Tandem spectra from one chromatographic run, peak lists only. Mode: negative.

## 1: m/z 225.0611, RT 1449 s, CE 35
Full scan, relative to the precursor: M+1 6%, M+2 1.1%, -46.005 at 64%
Big peaks (above 30% of base peak) at m/z 178.9769.

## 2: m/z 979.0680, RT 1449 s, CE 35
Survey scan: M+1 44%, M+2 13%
Big peaks (above 30% of base peak) at m/z 960.8111.
Small peaks (below 10%) at m/z 942.7960.

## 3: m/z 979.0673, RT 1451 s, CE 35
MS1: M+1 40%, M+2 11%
Big peaks (above 30% of base peak) at m/z 960.7933.
Small peaks (below 10%) at m/z 942.8557.

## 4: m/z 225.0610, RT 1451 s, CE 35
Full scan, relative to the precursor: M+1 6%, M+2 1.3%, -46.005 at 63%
Big peaks (above 30% of base peak) at m/z 179.0092.

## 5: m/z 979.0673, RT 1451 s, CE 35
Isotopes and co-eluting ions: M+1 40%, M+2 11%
Big peaks (above 30% of base peak) at m/z 961.8609.
Mid-size peaks (10-30%) at m/z 961.2155.
Small peaks (below 10%) at m/z 943.9680.

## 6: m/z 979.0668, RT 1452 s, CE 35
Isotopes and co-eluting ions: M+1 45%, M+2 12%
Big peaks (above 30% of base peak) at m/z 960.7700.

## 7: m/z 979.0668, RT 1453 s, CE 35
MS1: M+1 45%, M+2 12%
Big peaks (above 30% of base peak) at m/z 961.8664; 961.2285.
Small peaks (below 10%) at m/z 943.8073.

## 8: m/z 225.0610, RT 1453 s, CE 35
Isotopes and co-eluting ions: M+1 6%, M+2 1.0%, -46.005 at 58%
Big peaks (above 30% of base peak) at m/z 178.9900.

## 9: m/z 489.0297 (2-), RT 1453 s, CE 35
Big peaks (above 30% of base peak) at m/z 479.9683.
Mid-size peaks (10-30%) at m/z 467.0739.
Small peaks (below 10%) at m/z 466.0737.

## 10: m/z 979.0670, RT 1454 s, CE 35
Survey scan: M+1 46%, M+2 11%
Big peaks (above 30% of base peak) at m/z 960.7866.

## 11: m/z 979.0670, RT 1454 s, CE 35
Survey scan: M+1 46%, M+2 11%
Big peaks (above 30% of base peak) at m/z 961.8352; 960.7832.
Small peaks (below 10%) at m/z 943.9728.

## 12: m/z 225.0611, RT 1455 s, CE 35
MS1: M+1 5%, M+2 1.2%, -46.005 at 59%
Big peaks (above 30% of base peak) at m/z 178.9553.
Small peaks (below 10%) at m/z 206.9824.

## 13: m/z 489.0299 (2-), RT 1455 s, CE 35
Big peaks (above 30% of base peak) at m/z 479.9387.
Mid-size peaks (10-30%) at m/z 467.0761.
Small peaks (below 10%) at m/z 466.1668.

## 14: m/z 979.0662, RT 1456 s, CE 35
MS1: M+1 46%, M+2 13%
Big peaks (above 30% of base peak) at m/z 960.8020.

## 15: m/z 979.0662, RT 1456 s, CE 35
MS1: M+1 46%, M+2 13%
Big peaks (above 30% of base peak) at m/z 961.8364.
Mid-size peaks (10-30%) at m/z 961.1528.
Small peaks (below 10%) at m/z 943.7587.

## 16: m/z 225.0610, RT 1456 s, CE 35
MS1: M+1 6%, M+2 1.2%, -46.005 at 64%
Big peaks (above 30% of base peak) at m/z 178.9547.
Small peaks (below 10%) at m/z 207.1259.

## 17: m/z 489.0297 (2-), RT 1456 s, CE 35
Big peaks (above 30% of base peak) at m/z 480.0274; 467.1336.
Small peaks (below 10%) at m/z 466.1616.

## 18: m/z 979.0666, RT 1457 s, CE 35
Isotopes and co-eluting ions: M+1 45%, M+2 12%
Big peaks (above 30% of base peak) at m/z 960.7540.

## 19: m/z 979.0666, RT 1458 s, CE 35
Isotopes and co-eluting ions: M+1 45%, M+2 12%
Big peaks (above 30% of base peak) at m/z 961.7934.

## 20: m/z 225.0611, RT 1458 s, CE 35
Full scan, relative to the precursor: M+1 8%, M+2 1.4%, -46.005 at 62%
Big peaks (above 30% of base peak) at m/z 178.9776.
Small peaks (below 10%) at m/z 207.0848.

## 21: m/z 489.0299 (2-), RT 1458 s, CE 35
Big peaks (above 30% of base peak) at m/z 479.9814; 467.0835.

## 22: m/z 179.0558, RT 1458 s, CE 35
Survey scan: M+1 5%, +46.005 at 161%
Big peaks (above 30% of base peak) at m/z 160.9925; 143.0565; 118.9855; 88.9754.
Mid-size peaks (10-30%) at m/z 149.0525; 113.0765; 101.0520.
Small peaks (below 10%) at m/z 159.2008; 135.0739; 71.0761.

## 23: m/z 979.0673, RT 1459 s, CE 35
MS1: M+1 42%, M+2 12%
Big peaks (above 30% of base peak) at m/z 960.7684.

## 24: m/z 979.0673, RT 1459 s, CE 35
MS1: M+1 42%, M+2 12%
Big peaks (above 30% of base peak) at m/z 961.7302.

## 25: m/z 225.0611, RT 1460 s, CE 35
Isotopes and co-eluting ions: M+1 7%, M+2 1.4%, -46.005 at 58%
Big peaks (above 30% of base peak) at m/z 178.9758.
Small peaks (below 10%) at m/z 207.0431.

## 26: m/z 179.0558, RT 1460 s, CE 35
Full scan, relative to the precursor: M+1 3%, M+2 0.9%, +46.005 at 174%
Big peaks (above 30% of base peak) at m/z 160.9816; 143.0430; 118.9617; 88.9750.
Mid-size peaks (10-30%) at m/z 151.1512; 149.0058; 134.9530; 130.9050; 113.0414; 87.0888.

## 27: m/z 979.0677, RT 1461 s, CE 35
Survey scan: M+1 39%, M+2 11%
Big peaks (above 30% of base peak) at m/z 960.7763.

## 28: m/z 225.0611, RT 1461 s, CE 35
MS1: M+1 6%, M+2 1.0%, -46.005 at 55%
Big peaks (above 30% of base peak) at m/z 179.0400.
Small peaks (below 10%) at m/z 207.0520.

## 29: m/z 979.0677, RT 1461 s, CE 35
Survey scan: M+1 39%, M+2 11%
Big peaks (above 30% of base peak) at m/z 961.8630.
Mid-size peaks (10-30%) at m/z 961.1531.

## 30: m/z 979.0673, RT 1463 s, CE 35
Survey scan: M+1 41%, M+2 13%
Big peaks (above 30% of base peak) at m/z 960.7829.

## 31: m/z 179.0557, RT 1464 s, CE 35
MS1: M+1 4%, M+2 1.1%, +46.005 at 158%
Big peaks (above 30% of base peak) at m/z 161.0439; 143.0102; 119.0876; 89.0317.
Mid-size peaks (10-30%) at m/z 149.1179; 134.9289; 130.9767; 113.1134; 101.0867; 86.9888.

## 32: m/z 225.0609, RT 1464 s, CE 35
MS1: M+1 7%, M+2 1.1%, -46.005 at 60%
Big peaks (above 30% of base peak) at m/z 179.0364.

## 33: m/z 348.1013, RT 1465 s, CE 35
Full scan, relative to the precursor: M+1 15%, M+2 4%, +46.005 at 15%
Big peaks (above 30% of base peak) at m/z 304.0691; 207.0748.

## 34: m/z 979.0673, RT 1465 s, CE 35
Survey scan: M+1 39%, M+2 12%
Big peaks (above 30% of base peak) at m/z 960.7701.
Small peaks (below 10%) at m/z 942.8616.

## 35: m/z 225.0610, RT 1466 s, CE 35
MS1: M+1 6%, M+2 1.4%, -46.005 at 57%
Big peaks (above 30% of base peak) at m/z 179.1153.
Small peaks (below 10%) at m/z 207.1711.

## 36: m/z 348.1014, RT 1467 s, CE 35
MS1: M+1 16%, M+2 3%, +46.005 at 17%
Big peaks (above 30% of base peak) at m/z 304.0259; 207.0509.

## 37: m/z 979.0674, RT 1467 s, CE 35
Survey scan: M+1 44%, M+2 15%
Big peaks (above 30% of base peak) at m/z 960.7461.

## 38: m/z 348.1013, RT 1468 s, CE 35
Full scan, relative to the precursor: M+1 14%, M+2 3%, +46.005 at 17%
Big peaks (above 30% of base peak) at m/z 304.0465; 207.0911.

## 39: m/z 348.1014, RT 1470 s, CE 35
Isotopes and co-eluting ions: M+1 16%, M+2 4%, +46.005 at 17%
Big peaks (above 30% of base peak) at m/z 304.0817; 207.0487.

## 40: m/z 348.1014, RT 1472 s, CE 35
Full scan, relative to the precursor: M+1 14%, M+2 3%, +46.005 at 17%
Big peaks (above 30% of base peak) at m/z 304.1881; 207.0615.

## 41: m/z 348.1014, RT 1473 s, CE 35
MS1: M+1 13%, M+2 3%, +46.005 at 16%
Big peaks (above 30% of base peak) at m/z 304.0222; 207.0607.

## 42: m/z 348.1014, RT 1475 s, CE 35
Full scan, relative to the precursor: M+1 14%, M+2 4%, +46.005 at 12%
Big peaks (above 30% of base peak) at m/z 304.0482; 207.0780.

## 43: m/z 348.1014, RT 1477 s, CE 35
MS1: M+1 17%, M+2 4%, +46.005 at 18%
Big peaks (above 30% of base peak) at m/z 304.0645; 207.0724.

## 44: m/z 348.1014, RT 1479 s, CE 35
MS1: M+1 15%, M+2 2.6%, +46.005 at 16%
Big peaks (above 30% of base peak) at m/z 304.0507; 207.0832.

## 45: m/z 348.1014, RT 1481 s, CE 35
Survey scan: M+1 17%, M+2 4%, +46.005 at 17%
Big peaks (above 30% of base peak) at m/z 304.0280; 207.0148.

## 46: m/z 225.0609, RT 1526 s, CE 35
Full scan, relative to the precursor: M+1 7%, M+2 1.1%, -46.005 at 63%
Big peaks (above 30% of base peak) at m/z 178.9806.
Small peaks (below 10%) at m/z 207.0414.

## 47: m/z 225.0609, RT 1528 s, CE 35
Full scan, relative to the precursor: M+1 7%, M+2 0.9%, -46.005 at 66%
Big peaks (above 30% of base peak) at m/z 178.9352.
Small peaks (below 10%) at m/z 207.1068.

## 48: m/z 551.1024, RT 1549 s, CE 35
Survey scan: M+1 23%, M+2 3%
Big peaks (above 30% of base peak) at m/z 342.9852.

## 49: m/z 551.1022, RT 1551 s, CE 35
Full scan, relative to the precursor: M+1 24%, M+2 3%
Big peaks (above 30% of base peak) at m/z 343.0236.

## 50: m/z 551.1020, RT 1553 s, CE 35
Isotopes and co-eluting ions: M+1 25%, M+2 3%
Big peaks (above 30% of base peak) at m/z 343.0306.

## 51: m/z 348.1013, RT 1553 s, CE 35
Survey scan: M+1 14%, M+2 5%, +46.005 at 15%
Big peaks (above 30% of base peak) at m/z 304.0422; 207.0751.

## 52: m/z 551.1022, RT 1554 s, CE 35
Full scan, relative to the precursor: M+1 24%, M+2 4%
Big peaks (above 30% of base peak) at m/z 343.0240.

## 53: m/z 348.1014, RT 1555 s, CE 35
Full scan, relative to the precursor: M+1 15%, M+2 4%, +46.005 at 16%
Big peaks (above 30% of base peak) at m/z 304.0574; 207.0242.

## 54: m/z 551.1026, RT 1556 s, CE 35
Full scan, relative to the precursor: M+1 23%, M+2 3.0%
Big peaks (above 30% of base peak) at m/z 343.0322.

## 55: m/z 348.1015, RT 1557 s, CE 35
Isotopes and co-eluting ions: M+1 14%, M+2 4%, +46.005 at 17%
Big peaks (above 30% of base peak) at m/z 304.0596; 207.0138.

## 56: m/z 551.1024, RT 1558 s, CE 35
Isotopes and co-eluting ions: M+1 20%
Big peaks (above 30% of base peak) at m/z 343.0441.

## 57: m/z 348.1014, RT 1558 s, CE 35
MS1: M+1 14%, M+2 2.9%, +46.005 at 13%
Big peaks (above 30% of base peak) at m/z 304.0100; 207.0272.

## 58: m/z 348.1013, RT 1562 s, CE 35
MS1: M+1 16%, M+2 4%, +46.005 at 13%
Big peaks (above 30% of base peak) at m/z 304.0551; 207.0448.

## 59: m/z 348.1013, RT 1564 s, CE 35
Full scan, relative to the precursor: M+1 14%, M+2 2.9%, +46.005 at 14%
Big peaks (above 30% of base peak) at m/z 304.0273; 207.0426.

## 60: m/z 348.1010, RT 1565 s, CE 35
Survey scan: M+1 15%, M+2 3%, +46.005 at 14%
Big peaks (above 30% of base peak) at m/z 304.0986; 207.0948.

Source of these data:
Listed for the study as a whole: Jatropha curcas, blank sample
Mass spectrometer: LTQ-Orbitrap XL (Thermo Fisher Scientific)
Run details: tissue: fruit; isolate: KDRI2022_SE15_JC0004; organism: Jatropha curcas
Dataset: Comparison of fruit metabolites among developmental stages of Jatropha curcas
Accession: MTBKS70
